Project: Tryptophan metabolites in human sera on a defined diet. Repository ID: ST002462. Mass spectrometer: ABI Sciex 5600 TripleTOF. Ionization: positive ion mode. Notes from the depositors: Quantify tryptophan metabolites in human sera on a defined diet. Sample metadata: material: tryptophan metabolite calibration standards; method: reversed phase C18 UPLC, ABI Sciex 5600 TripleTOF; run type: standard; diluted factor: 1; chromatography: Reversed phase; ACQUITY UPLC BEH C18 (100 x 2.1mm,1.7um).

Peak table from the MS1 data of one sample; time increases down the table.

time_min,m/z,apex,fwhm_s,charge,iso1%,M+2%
14.26,242.308,9.9e1,9,-,-,-
14.26,207.159,8.0e1,37,-,-,-
14.26,117.946,4.8e1,23,-,-,-
14.30,237.177,1.7e2,9,-,-,-
14.30,257.162,9.5e1,16,-,-,-
14.34,367.343,2.3e2,32,-,-,-
14.34,273.200,2.2e2,53,-,-,-
14.34,281.281,1.7e2,23,-,-,-
14.34,393.259,1.7e2,21,-,-,-
14.34,251.194,1.5e2,25,-,-,-
14.34,369.238,1.3e2,21,-,-,-
14.34,221.138,1.0e2,37,-,-,-
14.34,249.139,9.4e1,25,-,-,-
14.34,125.119,8.1e1,30,-,-,-
14.38,177.184,1.6e2,21,-,-,-
14.38,156.135,1.5e2,14,-,-,-
14.38,129.065,1.3e2,21,-,-,-
14.38,151.144,1.2e2,34,-,-,-
14.38,411.391,9.7e1,14,-,-,-
14.38,167.122,9.0e1,21,-,-,-
14.38,135.093,8.9e1,23,-,-,-
14.38,155.121,8.3e1,25,-,-,-
14.38,243.147,7.9e1,30,-,-,-
14.41,253.247,2.2e2,23,-,-,-
14.41,255.261,2.1e2,12,-,-,-
14.41,199.117,2.1e2,28,-,-,-
14.41,113.143,1.9e2,23,-,-,-
14.41,395.381,1.8e2,21,-,-,-
14.41,351.298,1.8e2,28,-,-,-
14.41,103.964,1.7e2,21,-,-,-
14.41,125.105,1.6e2,14,-,-,-
14.41,226.206,1.6e2,21,-,-,-
14.41,94.072,1.6e2,23,-,-,-
14.41,70.996,1.6e2,32,-,-,-
14.41,128.971,1.6e2,21,-,-,-
14.41,283.259,1.5e2,18,-,-,-
14.41,85.947,1.5e2,16,-,-,-
14.41,437.401,1.4e2,34,-,-,-
14.41,267.152,1.4e2,23,-,-,-
14.41,341.350,1.4e2,25,-,-,-
14.41,367.218,1.4e2,18,-,-,-
14.41,185.137,1.3e2,30,-,-,-
14.41,402.343,1.3e2,12,-,-,-
14.41,116.154,1.2e2,39,-,-,-
14.41,473.405,1.2e2,18,-,-,-
14.41,121.039,1.2e2,25,-,-,-
14.41,309.170,1.1e2,60,-,-,-
14.41,265.210,1.1e2,39,-,-,-
14.41,339.315,1.0e2,25,-,-,-
14.41,313.312,1.0e2,14,-,-,-
14.41,215.115,1.0e2,23,-,-,-
14.41,267.189,9.3e1,18,-,-,-
14.41,326.419,9.2e1,14,-,-,-
14.41,332.158,9.0e1,14,-,-,-
14.41,171.100,8.9e1,23,-,-,-
14.41,217.183,8.5e1,30,-,-,-
14.41,327.293,8.3e1,14,-,-,-
14.41,184.907,8.2e1,18,-,-,-
14.41,52.009,8.1e1,32,-,-,-
14.41,123.128,8.0e1,39,-,-,-
14.41,355.114,7.3e1,14,-,-,-
14.41,279.154,6.2e1,18,-,-,-
14.45,279.127,2.3e2,21,-,-,-
14.45,97.962,2.2e2,16,-,-,-
14.45,241.281,2.2e2,25,-,-,-
14.45,359.341,2.1e2,18,-,-,-
14.45,338.384,2.1e2,23,-,-,-
14.45,145.969,1.9e2,16,-,-,-
14.45,220.138,1.8e2,32,-,-,-
14.45,270.311,1.7e2,32,-,-,-
14.45,115.104,1.7e2,18,-,-,-
14.45,226.978,1.7e2,23,-,-,-
14.45,325.203,1.5e2,21,-,-,-
14.45,269.170,1.4e2,11,-,-,-
14.45,317.251,1.4e2,23,-,-,-
14.45,207.121,1.1e2,30,-,-,-
14.45,153.106,1.1e2,23,-,-,-
14.45,240.223,1.1e2,14,-,-,-
14.45,345.233,1.1e2,11,-,-,-
14.45,181.104,1.1e2,21,-,-,-
14.45,429.373,1.1e2,25,-,-,-
14.45,237.207,1.0e2,25,-,-,-
14.45,307.222,9.3e1,30,-,-,-
14.45,193.105,8.5e1,25,-,-,-
14.45,139.090,8.5e1,16,-,-,-
14.45,119.098,8.3e1,11,-,-,-
14.45,147.129,8.2e1,21,-,-,-
14.45,117.081,7.9e1,25,-,-,-
14.45,113.044,7.6e1,21,-,-,-
14.45,239.150,7.2e1,14,-,-,-
14.45,86.066,5.5e1,16,-,-,-
14.49,255.227,2.3e2,32,-,-,-
14.49,317.154,2.0e2,14,-,-,-
14.49,427.299,2.0e2,11,-,-,-
14.49,295.190,1.9e2,34,-,-,-
14.49,239.264,1.7e2,39,-,-,-
14.49,283.211,1.6e2,30,-,-,-
14.49,275.197,1.6e2,25,-,-,-
14.49,251.156,1.6e2,18,-,-,-
14.49,167.052,1.6e2,23,-,-,-
